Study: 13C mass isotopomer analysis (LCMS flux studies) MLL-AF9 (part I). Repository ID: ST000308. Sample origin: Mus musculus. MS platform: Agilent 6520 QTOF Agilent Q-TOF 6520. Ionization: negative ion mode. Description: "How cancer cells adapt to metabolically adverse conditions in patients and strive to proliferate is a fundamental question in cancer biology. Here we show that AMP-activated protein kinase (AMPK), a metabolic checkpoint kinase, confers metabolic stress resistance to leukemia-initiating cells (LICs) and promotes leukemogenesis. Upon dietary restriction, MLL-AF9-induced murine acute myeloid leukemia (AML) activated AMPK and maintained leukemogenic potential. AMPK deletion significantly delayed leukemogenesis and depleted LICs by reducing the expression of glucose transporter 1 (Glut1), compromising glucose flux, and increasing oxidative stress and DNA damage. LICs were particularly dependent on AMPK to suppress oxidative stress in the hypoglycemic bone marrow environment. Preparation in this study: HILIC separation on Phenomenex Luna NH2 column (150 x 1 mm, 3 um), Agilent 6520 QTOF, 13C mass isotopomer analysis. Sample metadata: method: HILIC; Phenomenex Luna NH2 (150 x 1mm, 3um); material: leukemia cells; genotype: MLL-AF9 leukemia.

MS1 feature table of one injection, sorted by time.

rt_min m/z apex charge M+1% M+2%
11.00 195.047 2.8e3 - - -
11.00 442.674 1.9e3 - - -
11.00 305.022 1.8e3 - - -
11.00 640.270 1.5e3 - - -
11.00 446.669 1.2e3 - - -
11.01 324.759 1.2e3 - - -
11.03 758.426 5.6e3 2 54 -
11.03 444.671 1.8e3 - - -
11.03 560.589 1.3e3 - - -
11.03 504.628 1.2e3 - - -
11.05 116.972 5.9e3 - - -
11.05 502.632 1.4e3 - - -
11.05 500.633 1.2e3 - - -
11.06 757.915 6.2e3 - - -
11.06 249.028 5.0e3 - - -
11.06 150.885 3.0e3 - - -
11.06 152.882 3.0e3 - - -
11.06 223.020 1.9e3 - - -
11.08 270.797 5.0e3 - - -
11.08 94.924 3.6e3 - - -
11.08 328.755 1.9e3 - - -
11.08 210.841 1.6e3 - - -
11.08 860.460 1.4e3 - - -
11.08 136.031 1.3e3 - - -
11.10 266.802 4.8e3 - - -
11.10 776.906 3.9e3 2 60 -
11.10 878.450 2.9e3 2 62 -
11.10 305.022 2.1e3 - - -
11.11 598.282 4.0e3 - - -
11.11 142.020 2.5e3 - - -
11.11 859.456 2.3e3 2 94 -
11.11 208.844 1.3e3 - - -
11.13 256.092 2.5e3 - - -
11.13 326.758 2.0e3 - - -
11.13 599.260 1.5e3 - - -
11.15 239.003 3.1e3 - - -
11.15 877.443 2.8e3 2 95 -
11.15 152.936 1.3e3 - - -
11.15 267.096 1.3e3 - - -
11.16 272.795 1.7e3 - - -
11.18 465.153 2.4e3 - - -
11.18 289.060 1.4e3 - - -
11.18 820.591 1.3e3 - - -
11.20 92.928 5.5e3 - - -
11.21 860.464 1.5e3 - - -
11.21 466.139 1.2e3 - - -
11.26 242.076 3.0e3 - - -
11.26 208.933 1.8e3 - - -
11.28 272.793 1.4e3 - - -
11.28 923.505 1.4e3 - - -
11.30 380.256 2.4e3 - - -
11.30 276.934 1.7e3 - - -
11.30 202.081 1.4e3 - - -
11.30 216.098 1.2e3 - - -
11.31 314.904 1.3e3 - - -
11.33 396.140 5.3e3 1 24 -
11.33 334.125 3.6e3 1 24 -
11.33 432.117 3.2e3 1 22 36
11.33 199.804 1.2e3 - - -
11.35 230.077 1.3e3 - - -
11.35 401.050 1.2e3 - - -
11.38 131.045 3.7e3 - - -
11.38 205.082 2.3e3 - - -
11.38 276.930 1.9e3 - - -
11.41 759.434 1.6e3 - - -
11.41 174.046 1.2e3 - - -
11.41 305.022 1.2e3 - - -
11.43 290.093 1.7e3 - - -
11.43 217.007 1.4e3 - - -
11.43 246.110 1.3e3 - - -
11.48 294.107 1.3e3 - - -
11.48 210.842 1.2e3 - - -
11.50 162.041 2.2e3 - - -
11.50 285.099 1.8e3 - - -
11.50 232.092 1.7e3 - - -
11.50 347.088 1.2e3 - - -
11.51 161.055 3.8e3 - - -
11.51 758.495 1.4e3 - - -
11.53 222.042 3.4e3 - - -
11.53 260.918 1.6e3 - - -
11.53 225.098 1.4e3 - - -
11.53 854.498 1.3e3 - - -
11.53 780.548 1.2e3 - - -
11.55 249.032 5.3e3 - - -
11.55 333.140 3.3e3 - - -
11.55 331.109 1.6e3 - - -
11.55 334.136 1.4e3 - - -
11.56 332.915 2.0e3 - - -
11.56 1065.547 1.3e3 - - -
11.56 572.486 1.3e3 - - -
11.56 879.450 1.2e3 - - -
11.58 267.070 3.5e3 - - -
11.58 202.084 2.1e3 - - -
11.58 188.067 1.7e3 - - -
11.60 255.108 1.4e3 - - -
11.60 330.075 1.4e3 - - -
11.61 269.014 1.4e3 - - -
11.63 165.040 5.0e3 - - -
11.63 777.910 1.3e3 - - -
11.63 329.094 1.3e3 - - -
11.65 465.152 2.4e3 - - -
11.66 171.005 6.2e3 - - -
11.66 303.001 6.2e3 - - -
11.66 349.018 2.4e3 - - -
11.66 360.958 2.2e3 - - -
11.66 362.955 1.3e3 - - -
11.68 152.995 3.1e3 - - -
11.68 367.117 1.4e3 - - -
11.68 1065.045 1.4e3 - - -
11.68 1065.798 1.3e3 - - -
11.68 326.040 1.2e3 - - -
11.68 210.993 1.2e3 - - -
11.70 192.066 1.2e3 - - -
11.71 818.590 6.3e3 1 51 -
11.71 792.570 3.5e3 - - -
11.71 171.135 1.4e3 - - -
11.73 232.093 4.1e3 - - -
11.73 377.132 1.7e3 - - -
11.73 273.131 1.3e3 - - -
11.73 828.600 1.3e3 - - -
11.75 179.054 5.7e3 - - -
11.75 218.077 2.7e3 - - -
11.75 259.103 1.8e3 - - -
11.75 276.049 1.2e3 - - -
11.75 958.969 1.2e3 1 65 -
11.75 215.031 1.2e3 - - -
11.76 298.027 3.4e3 - - -
11.76 1066.318 2.1e3 - - -
11.76 219.062 1.9e3 - - -
11.76 195.809 1.8e3 - - -
11.76 177.035 1.7e3 - - -
11.76 1065.297 1.4e3 - - -
11.76 958.978 1.3e3 - - -
11.78 433.191 3.0e3 - - -
11.78 259.920 2.7e3 - - -
11.78 395.010 1.5e3 - - -
11.78 253.012 1.4e3 - - -
11.78 331.918 1.3e3 - - -
11.80 211.081 2.0e3 - - -
11.80 267.075 1.3e3 - - -
11.81 249.030 6.0e3 - - -
11.81 257.923 3.0e3 - - -
11.81 411.108 2.3e3 - - -
11.81 550.644 1.6e3 - - -
11.81 260.918 1.6e3 - - -
11.81 329.922 1.3e3 - - -
11.81 780.540 1.2e3 - - -
11.81 697.486 1.2e3 - - -
11.81 408.164 1.2e3 - - -
11.83 252.053 5.4e3 - - -
11.83 669.457 4.8e3 1 43 13
11.83 330.918 4.5e3 - - -
11.83 330.080 1.7e3 - - -
11.83 515.150 1.7e3 - - -
11.83 289.064 1.3e3 - - -
11.83 323.090 1.2e3 - - -
11.88 416.125 3.3e3 - - -
11.88 655.441 2.1e3 - - -
11.88 579.078 1.5e3 - - -
11.88 570.799 1.3e3 2 92 -
11.90 465.141 2.4e3 - - -
11.90 780.546 1.5e3 - - -
11.90 152.936 1.3e3 - - -
11.91 628.240 1.5e3 1 30 -
11.91 241.094 1.4e3 - - -
11.93 87.009 2.2e3 - - -
11.93 170.045 2.1e3 - - -
11.95 412.073 2.7e3 - - -
11.95 852.505 1.7e3 - - -
11.95 406.157 1.7e3 - - -
11.95 366.054 1.6e3 - - -
11.98 821.569 1.4e3 - - -
11.98 641.424 1.4e3 - - -
12.00 411.125 4.6e3 - - -
12.00 195.809 2.1e3 - - -
12.00 179.023 1.5e3 - - -
12.00 376.137 1.2e3 - - -
12.01 299.023 4.3e3 1 21 -
12.01 210.931 2.7e3 - - -
12.01 253.011 1.3e3 - - -
12.01 445.138 1.3e3 - - -
12.01 298.026 1.2e3 - - -
12.03 336.897 1.5e3 - - -
12.05 327.043 2.7e3 - - -
12.05 176.983 1.7e3 - - -
12.05 286.911 1.4e3 - - -
12.06 328.060 4.8e3 - - -
12.06 507.204 3.2e3 1 31 -
12.08 329.086 1.4e3 - - -
12.08 689.493 1.3e3 - - -
12.11 289.062 1.4e3 - - -
12.11 772.515 1.2e3 - - -
12.13 312.907 3.0e3 - - -
12.13 288.067 1.4e3 - - -
12.13 445.227 1.2e3 - - -
12.15 795.549 4.6e3 - - -
12.15 465.142 2.6e3 - - -
12.15 793.576 2.1e3 - - -
12.16 197.807 2.3e3 - - -
12.16 331.103 1.8e3 - - -
